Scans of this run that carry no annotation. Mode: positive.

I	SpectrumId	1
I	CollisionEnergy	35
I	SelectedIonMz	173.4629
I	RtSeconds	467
Ion m/z|Rel. Int.
52.432|0.220
53.785|0.263
56.010|0.231
56.542|0.231
59.754|0.234
66.317|0.274
69.557|0.263
70.196|0.222
76.294|0.268
78.806|0.318
86.060|0.369
109.320|0.253
113.071|0.229
115.409|0.256
123.408|0.247
124.274|0.260
173.467|1.000
END

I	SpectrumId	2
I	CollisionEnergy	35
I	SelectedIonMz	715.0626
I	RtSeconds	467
Ion m/z|Rel. Int.
89.060|0.346
177.044|0.286
179.041|0.447
275.263|0.289
285.048|0.987
287.045|1.000
289.042|0.454
291.178|0.290
312.764|0.321
338.052|0.370
340.048|0.434
536.583|0.288
537.451|0.277
606.519|0.349
707.682|0.302
END

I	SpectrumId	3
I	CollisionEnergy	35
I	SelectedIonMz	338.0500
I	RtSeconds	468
Ion m/z|Rel. Int.
62.396|0.203
67.255|0.186
73.119|0.228
97.344|0.234
109.107|0.236
109.578|0.220
169.157|0.232
173.457|1.000
173.467|0.510
182.479|0.191
232.401|0.244
238.921|0.213
251.467|0.292
END

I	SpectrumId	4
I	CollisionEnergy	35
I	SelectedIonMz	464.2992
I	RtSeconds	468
Ion m/z|Rel. Int.
75.490|0.273
77.576|0.223
81.661|0.239
82.665|0.266
82.819|0.243
85.568|0.288
89.059|0.623
173.458|1.000
189.304|0.233
254.623|0.234
441.546|0.267
458.207|0.296
END

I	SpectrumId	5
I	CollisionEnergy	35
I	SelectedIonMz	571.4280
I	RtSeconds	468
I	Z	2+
Ion m/z|Rel. Int.
111.139|0.071
116.249|0.065
119.234|0.078
124.775|0.076
133.085|0.309
150.939|0.097
152.989|0.120
173.455|0.276
173.464|1.000
195.241|0.105
250.138|0.100
293.621|0.114
353.221|0.107
354.225|0.112
376.603|0.114
506.183|0.118
736.765|0.118
966.127|0.134
1107.502|0.125
END

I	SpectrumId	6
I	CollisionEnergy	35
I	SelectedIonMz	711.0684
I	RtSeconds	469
Ion m/z|Rel. Int.
87.044|0.232
89.060|0.681
133.086|0.457
177.044|0.359
177.113|0.260
179.041|0.164
180.924|0.158
217.272|0.164
221.139|0.219
223.199|0.148
225.257|0.146
283.052|0.725
285.049|1.000
287.046|0.291
382.706|0.168
459.091|0.152
677.902|0.196
END

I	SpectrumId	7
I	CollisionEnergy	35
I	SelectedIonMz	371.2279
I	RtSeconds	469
Ion m/z|Rel. Int.
89.059|1.000
90.087|0.451
104.023|0.569
133.086|0.578
139.865|0.442
160.099|0.467
174.950|0.528
315.078|0.523
END

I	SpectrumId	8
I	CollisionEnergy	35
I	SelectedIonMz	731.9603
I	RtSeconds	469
Ion m/z|Rel. Int.
87.044|0.333
89.060|1.000
91.967|0.234
115.848|0.210
133.086|0.683
177.113|0.353
203.808|0.236
375.279|0.235
443.313|0.249
459.371|0.239
682.060|0.239
END

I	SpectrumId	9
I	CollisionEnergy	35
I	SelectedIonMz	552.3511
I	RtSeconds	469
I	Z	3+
Ion m/z|Rel. Int.
138.760|0.127
149.281|0.128
169.217|0.126
173.461|1.000
177.112|0.398
184.144|0.176
217.832|0.150
535.456|0.271
790.835|0.183
954.418|0.198
1023.243|0.187
1084.804|0.181
1117.432|0.198
1531.110|0.204
END

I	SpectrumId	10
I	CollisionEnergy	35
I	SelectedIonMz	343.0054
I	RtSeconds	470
Ion m/z|Rel. Int.
61.084|0.441
64.985|0.482
70.065|0.591
240.231|1.000
265.242|0.437
271.207|0.437
335.955|0.424
END

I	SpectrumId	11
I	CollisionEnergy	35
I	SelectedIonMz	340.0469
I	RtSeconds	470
Ion m/z|Rel. Int.
61.046|1.000
62.051|0.795
155.913|0.880
265.871|0.777
284.966|0.835
END

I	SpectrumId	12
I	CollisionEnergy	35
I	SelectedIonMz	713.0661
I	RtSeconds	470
Ion m/z|Rel. Int.
89.060|0.363
112.974|0.210
133.086|0.175
177.044|0.539
179.041|0.576
283.051|0.351
283.108|0.173
285.049|1.000
287.046|0.617
310.083|0.183
338.052|0.318
340.048|0.238
516.473|0.197
636.838|0.221
709.262|0.172
END

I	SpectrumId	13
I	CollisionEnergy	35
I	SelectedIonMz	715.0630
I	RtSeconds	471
Ion m/z|Rel. Int.
89.060|0.418
105.097|0.215
108.893|0.226
112.926|0.208
177.043|0.376
179.041|0.782
181.038|0.463
283.051|0.420
285.049|0.971
287.046|1.000
289.042|0.354
338.051|0.523
340.048|0.443
388.205|0.254
613.678|0.271
END

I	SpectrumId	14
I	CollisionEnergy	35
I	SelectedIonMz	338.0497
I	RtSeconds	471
Ion m/z|Rel. Int.
63.913|0.853
162.126|0.782
173.066|0.763
235.207|1.000
END

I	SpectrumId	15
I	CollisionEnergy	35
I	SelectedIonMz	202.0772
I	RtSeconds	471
Ion m/z|Rel. Int.
102.091|0.057
129.957|0.030
192.113|0.032
202.077|1.000
END

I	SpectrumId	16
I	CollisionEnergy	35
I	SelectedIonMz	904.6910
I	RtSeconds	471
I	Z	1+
Ion m/z|Rel. Int.
113.124|0.738
153.198|0.680
159.130|0.696
162.938|0.737
196.212|0.726
501.202|0.849
575.849|1.000
858.939|0.939
END

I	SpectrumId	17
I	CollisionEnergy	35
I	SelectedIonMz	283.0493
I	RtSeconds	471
Ion m/z|Rel. Int.
56.196|0.262
58.747|0.267
63.809|0.248
68.202|0.303
74.778|0.323
76.338|0.312
82.108|0.311
89.059|1.000
92.327|0.314
133.086|0.356
173.458|0.522
220.460|0.313
END

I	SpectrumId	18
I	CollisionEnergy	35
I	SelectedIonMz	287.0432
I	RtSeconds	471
Ion m/z|Rel. Int.
73.078|0.664
81.975|0.535
86.060|1.000
184.783|0.541
273.295|0.497
END

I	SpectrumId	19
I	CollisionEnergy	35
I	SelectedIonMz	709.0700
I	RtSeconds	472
Ion m/z|Rel. Int.
89.060|0.464
177.044|0.529
213.774|0.207
260.259|0.261
260.806|0.233
283.051|1.000
285.048|0.574
327.080|0.236
327.103|0.233
336.053|0.353
394.048|0.265
495.267|0.330
518.921|0.231
596.373|0.239
626.548|0.278
664.462|0.276
END

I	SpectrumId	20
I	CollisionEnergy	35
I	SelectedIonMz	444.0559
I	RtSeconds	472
Ion m/z|Rel. Int.
84.896|0.413
96.667|0.408
97.599|0.516
115.212|0.457
122.440|0.458
147.340|0.663
147.350|0.896
147.360|0.880
147.370|0.694
147.379|0.585
159.252|0.460
170.827|0.441
173.460|1.000
264.441|0.429
365.536|0.464
408.335|0.538
END

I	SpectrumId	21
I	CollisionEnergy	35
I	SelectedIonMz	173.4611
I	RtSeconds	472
Ion m/z|Rel. Int.
53.370|0.192
55.113|0.218
59.544|0.183
62.528|0.234
70.241|0.212
113.532|0.212
128.344|0.273
173.464|1.000
END

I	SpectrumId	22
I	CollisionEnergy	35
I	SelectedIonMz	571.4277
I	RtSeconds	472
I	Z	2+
Ion m/z|Rel. Int.
115.508|0.079
126.038|0.079
133.086|0.253
143.502|0.076
149.923|0.076
150.161|0.077
173.454|0.279
173.464|1.000
177.112|0.209
201.852|0.128
221.137|0.124
266.350|0.115
301.407|0.107
374.487|0.095
389.766|0.113
400.291|0.142
734.710|0.113
876.212|0.106
END

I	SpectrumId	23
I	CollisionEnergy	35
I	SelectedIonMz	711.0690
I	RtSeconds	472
Ion m/z|Rel. Int.
84.978|0.263
87.044|0.470
89.060|1.000
116.023|0.237
133.087|0.711
177.044|0.613
177.112|0.318
179.041|0.333
269.972|0.229
283.052|0.782
285.049|0.976
294.116|0.230
338.054|0.260
342.077|0.219
END

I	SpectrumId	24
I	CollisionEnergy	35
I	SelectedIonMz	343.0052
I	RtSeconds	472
Ion m/z|Rel. Int.
93.056|0.793
106.037|0.847
139.994|0.857
177.799|0.846
180.857|0.754
282.730|0.864
301.227|1.000
END

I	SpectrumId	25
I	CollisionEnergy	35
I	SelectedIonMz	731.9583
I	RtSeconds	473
Ion m/z|Rel. Int.
87.044|0.287
89.060|1.000
131.882|0.191
133.086|0.608
143.095|0.196
150.900|0.218
156.126|0.195
159.850|0.187
165.958|0.169
199.126|0.253
223.055|0.236
267.912|0.179
372.114|0.212
515.310|0.214
END

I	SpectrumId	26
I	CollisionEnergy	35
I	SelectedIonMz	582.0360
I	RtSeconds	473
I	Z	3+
Ion m/z|Rel. Int.
147.335|0.354
147.343|0.630
147.350|0.641
147.359|0.942
147.367|0.782
147.375|0.598
152.081|0.354
153.894|0.407
166.711|0.396
170.892|0.348
173.460|1.000
177.112|0.545
258.029|0.383
275.268|0.406
282.008|0.453
282.278|0.422
490.711|0.510
518.560|0.439
537.534|0.674
880.634|0.570
908.707|0.458
1164.250|0.555
END

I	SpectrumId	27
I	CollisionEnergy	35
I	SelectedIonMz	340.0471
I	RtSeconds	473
Ion m/z|Rel. Int.
106.956|0.853
153.939|0.778
298.122|1.000
310.754|0.955
316.208|0.966
323.172|0.880
END

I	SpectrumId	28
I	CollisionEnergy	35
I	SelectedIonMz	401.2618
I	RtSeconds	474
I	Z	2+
Ion m/z|Rel. Int.
89.059|0.499
91.937|0.219
97.578|0.240
97.973|0.275
121.418|0.286
127.092|0.273
148.696|0.305
173.459|1.000
173.484|0.338
182.058|0.344
192.241|0.384
218.162|0.424
334.091|0.380
416.376|0.460
669.857|0.435
683.336|0.421
END

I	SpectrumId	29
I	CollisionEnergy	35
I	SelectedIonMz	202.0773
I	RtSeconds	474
Ion m/z|Rel. Int.
84.044|0.025
130.898|0.030
162.058|0.029
202.077|1.000
END

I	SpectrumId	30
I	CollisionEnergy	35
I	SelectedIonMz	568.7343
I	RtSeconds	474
Ion m/z|Rel. Int.
89.059|1.000
133.086|0.397
207.148|0.392
250.891|0.416
254.060|0.362
355.087|0.378
371.776|0.330
507.797|0.331
551.453|0.392
END

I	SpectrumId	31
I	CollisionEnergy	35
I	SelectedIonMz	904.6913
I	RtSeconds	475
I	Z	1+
Ion m/z|Rel. Int.
126.114|0.522
133.086|0.615
197.789|0.703
236.816|0.647
244.152|0.792
245.975|0.687
338.299|1.000
386.827|0.782
659.877|0.848
684.467|0.854
796.948|0.944
END

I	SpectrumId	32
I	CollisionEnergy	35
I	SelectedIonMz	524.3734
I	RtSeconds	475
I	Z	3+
Ion m/z|Rel. Int.
134.611|0.092
147.638|0.104
156.116|0.100
156.124|0.109
173.464|1.000
186.644|0.125
194.544|0.119
205.967|0.142
266.265|0.128
278.680|0.127
301.184|0.132
345.477|0.143
357.222|0.148
413.581|0.171
538.193|0.139
814.399|0.132
END

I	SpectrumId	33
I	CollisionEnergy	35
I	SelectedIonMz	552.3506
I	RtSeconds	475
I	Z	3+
Ion m/z|Rel. Int.
159.635|0.078
173.455|0.278
173.464|1.000
175.954|0.095
177.112|0.170
185.720|0.090
191.924|0.089
199.125|0.097
221.138|0.124
247.072|0.092
321.241|0.095
489.509|0.097
535.455|0.213
786.662|0.117
895.369|0.112
END

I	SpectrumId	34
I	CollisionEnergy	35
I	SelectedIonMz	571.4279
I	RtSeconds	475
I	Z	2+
Ion m/z|Rel. Int.
128.086|0.199
129.760|0.231
133.086|1.000
162.107|0.245
163.674|0.294
173.461|0.838
178.694|0.280
191.646|0.300
199.126|0.282
343.344|0.285
428.257|0.349
654.919|0.362
930.012|0.338
1004.334|0.338
END

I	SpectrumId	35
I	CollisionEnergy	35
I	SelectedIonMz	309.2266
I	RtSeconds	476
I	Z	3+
Ion m/z|Rel. Int.
111.655|0.297
112.894|0.268
116.607|0.276
118.818|0.269
125.243|0.298
128.038|0.264
131.857|0.290
142.479|0.381
173.460|1.000
186.755|0.317
219.181|0.384
257.875|0.604
261.057|0.337
275.840|0.338
330.981|0.414
359.403|0.467
384.776|0.416
393.453|0.403
476.941|0.380
615.512|0.496
865.534|0.421
892.657|0.446
END

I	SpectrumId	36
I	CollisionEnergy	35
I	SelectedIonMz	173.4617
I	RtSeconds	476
Ion m/z|Rel. Int.
51.880|0.518
53.171|0.481
55.464|0.515
57.964|0.443
58.740|0.465
60.259|0.498
65.557|0.578
73.427|0.548
77.575|0.494
90.807|0.445
91.593|0.444
121.403|0.491
140.277|0.535
173.464|1.000
END

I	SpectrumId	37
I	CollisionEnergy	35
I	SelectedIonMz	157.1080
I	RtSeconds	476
Ion m/z|Rel. Int.
70.065|0.271
97.076|0.245
98.071|1.000
140.081|0.193
157.108|0.441
END

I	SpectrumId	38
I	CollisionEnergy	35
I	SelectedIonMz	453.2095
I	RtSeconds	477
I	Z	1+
Ion m/z|Rel. Int.
66.094|0.059
70.031|0.050
122.883|0.055
184.895|0.059
395.362|0.083
453.209|1.000
END

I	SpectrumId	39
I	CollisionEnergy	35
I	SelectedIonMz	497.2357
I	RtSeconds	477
Ion m/z|Rel. Int.
125.902|0.084
140.858|0.084
293.150|0.075
314.991|0.068
332.950|0.072
497.235|1.000
END

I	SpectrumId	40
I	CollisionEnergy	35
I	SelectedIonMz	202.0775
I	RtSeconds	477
Ion m/z|Rel. Int.
55.055|0.030
70.093|0.035
77.980|0.031
79.882|0.032
102.091|0.042
104.018|0.032
107.037|0.029
129.987|0.043
202.077|1.000
END

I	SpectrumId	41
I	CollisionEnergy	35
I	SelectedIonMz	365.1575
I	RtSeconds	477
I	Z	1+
Ion m/z|Rel. Int.
148.951|0.100
269.131|0.100
292.010|0.113
365.157|1.000
END

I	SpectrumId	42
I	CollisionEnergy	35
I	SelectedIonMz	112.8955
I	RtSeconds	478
Ion m/z|Rel. Int.
53.018|0.239
70.065|1.000
79.054|0.211
96.080|0.664
112.895|0.551
END

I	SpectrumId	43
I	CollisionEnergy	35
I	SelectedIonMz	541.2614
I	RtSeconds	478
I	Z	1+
Ion m/z|Rel. Int.
141.024|0.035
148.104|0.040
158.867|0.045
245.959|0.045
423.430|0.051
456.289|0.044
541.261|1.000
END

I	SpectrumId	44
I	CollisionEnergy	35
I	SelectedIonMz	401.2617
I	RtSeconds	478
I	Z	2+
Ion m/z|Rel. Int.
89.059|0.521
112.895|0.977
138.316|0.468
142.594|0.471
147.338|0.483
147.347|0.769
147.357|1.000
147.367|0.679
147.375|0.801
169.946|0.451
173.457|0.618
173.464|0.913
178.818|0.578
187.327|0.518
212.622|0.542
243.239|0.683
246.777|0.501
253.249|0.565
271.639|0.504
328.183|0.536
394.145|0.598
700.919|0.540
END

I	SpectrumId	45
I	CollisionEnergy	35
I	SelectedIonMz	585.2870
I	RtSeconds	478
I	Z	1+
Ion m/z|Rel. Int.
121.136|0.063
154.945|0.061
169.138|0.064
379.942|0.071
585.287|1.000
END

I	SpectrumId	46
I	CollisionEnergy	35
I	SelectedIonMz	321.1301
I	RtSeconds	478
Ion m/z|Rel. Int.
62.837|0.150
82.525|0.110
104.164|0.113
107.239|0.114
115.176|0.117
116.538|0.115
173.457|1.000
173.466|0.627
185.461|0.121
280.321|0.139
321.131|0.771
END

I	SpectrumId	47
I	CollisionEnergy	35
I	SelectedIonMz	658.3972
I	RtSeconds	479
Ion m/z|Rel. Int.
83.982|0.097
88.019|0.107
89.059|0.199
89.988|0.100
133.985|0.109
195.913|0.105
210.059|0.099
564.066|0.118
573.280|0.106
658.397|1.000
END

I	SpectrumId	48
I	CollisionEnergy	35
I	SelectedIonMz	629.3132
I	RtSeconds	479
Ion m/z|Rel. Int.
94.006|0.053
98.934|0.054
434.693|0.074
629.314|1.000
END

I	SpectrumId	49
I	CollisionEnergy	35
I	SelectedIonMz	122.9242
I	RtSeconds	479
Ion m/z|Rel. Int.
55.086|0.588
62.952|0.533
81.044|1.000
END

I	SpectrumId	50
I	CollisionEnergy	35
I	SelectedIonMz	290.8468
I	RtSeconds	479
Ion m/z|Rel. Int.
61.015|0.049
61.044|0.046
89.063|0.042
122.924|1.000
147.157|0.046
223.165|0.043
280.199|0.049
END

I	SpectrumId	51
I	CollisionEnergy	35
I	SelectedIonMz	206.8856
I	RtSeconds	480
Ion m/z|Rel. Int.
55.917|0.297
79.105|0.315
122.924|1.000
203.022|0.362
END

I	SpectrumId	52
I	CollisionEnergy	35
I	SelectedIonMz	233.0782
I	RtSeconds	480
Ion m/z|Rel. Int.
54.196|0.317
54.820|0.374
65.183|0.323
71.154|0.354
82.664|0.380
86.644|0.345
97.566|0.408
130.013|0.334
173.456|0.773
173.465|1.000
180.696|0.347
200.934|0.356
201.293|0.334
END

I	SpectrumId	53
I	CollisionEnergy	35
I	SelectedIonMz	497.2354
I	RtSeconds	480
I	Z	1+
Ion m/z|Rel. Int.
112.895|0.025
122.924|0.025
134.863|0.024
175.079|0.023
366.895|0.024
422.217|0.026
497.235|1.000
END

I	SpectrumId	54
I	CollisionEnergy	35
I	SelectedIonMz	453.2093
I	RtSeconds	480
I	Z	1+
Ion m/z|Rel. Int.
66.972|0.037
131.072|0.035
206.886|0.036
283.879|0.041
301.357|0.045
355.973|0.046
431.959|0.045
453.209|1.000
END

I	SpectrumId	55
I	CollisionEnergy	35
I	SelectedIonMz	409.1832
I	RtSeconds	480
Ion m/z|Rel. Int.
190.914|0.042
200.902|0.035
220.823|0.028
298.807|0.026
326.342|0.030
409.183|1.000
END

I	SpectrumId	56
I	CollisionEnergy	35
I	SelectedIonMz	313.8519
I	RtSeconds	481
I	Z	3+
Ion m/z|Rel. Int.
95.640|0.087
96.233|0.084
108.682|0.103
109.583|0.094
115.501|0.106
120.141|0.116
122.484|0.120
122.924|0.187
142.266|0.132
155.362|0.150
173.322|0.162
173.458|1.000
185.879|0.156
213.117|0.163
321.288|0.182
429.266|0.178
531.627|0.166
579.281|0.179
586.261|0.201
745.179|0.238
END

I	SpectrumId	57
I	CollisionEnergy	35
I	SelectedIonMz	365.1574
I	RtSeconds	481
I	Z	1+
Ion m/z|Rel. Int.
153.048|0.049
219.971|0.060
222.949|0.064
365.157|1.000
END

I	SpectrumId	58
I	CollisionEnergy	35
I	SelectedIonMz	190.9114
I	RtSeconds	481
Ion m/z|Rel. Int.
70.018|0.202
71.921|0.239
83.646|0.212
83.658|0.255
85.474|0.204
100.773|0.209
119.783|0.190
122.677|0.196
173.461|1.000
177.408|0.240
END

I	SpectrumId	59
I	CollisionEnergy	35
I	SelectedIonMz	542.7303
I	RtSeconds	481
Ion m/z|Rel. Int.
84.971|0.067
122.924|1.000
206.885|0.700
290.847|0.310
455.693|0.072
END

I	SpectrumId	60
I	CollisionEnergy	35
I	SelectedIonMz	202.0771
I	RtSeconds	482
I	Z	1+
Ion m/z|Rel. Int.
100.051|0.031
121.050|0.031
124.050|0.034
137.031|0.028
156.952|0.033
202.077|1.000
END

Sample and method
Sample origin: Homo sapiens
Instrument: Obitrap ID-X Tribrid
Time: 219 days post-mortem
Material: tibial bone
Clinical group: deceased body donor
Decomposition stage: Skeletonised
Method: HILIC, positive ESI, metabolomics
Project: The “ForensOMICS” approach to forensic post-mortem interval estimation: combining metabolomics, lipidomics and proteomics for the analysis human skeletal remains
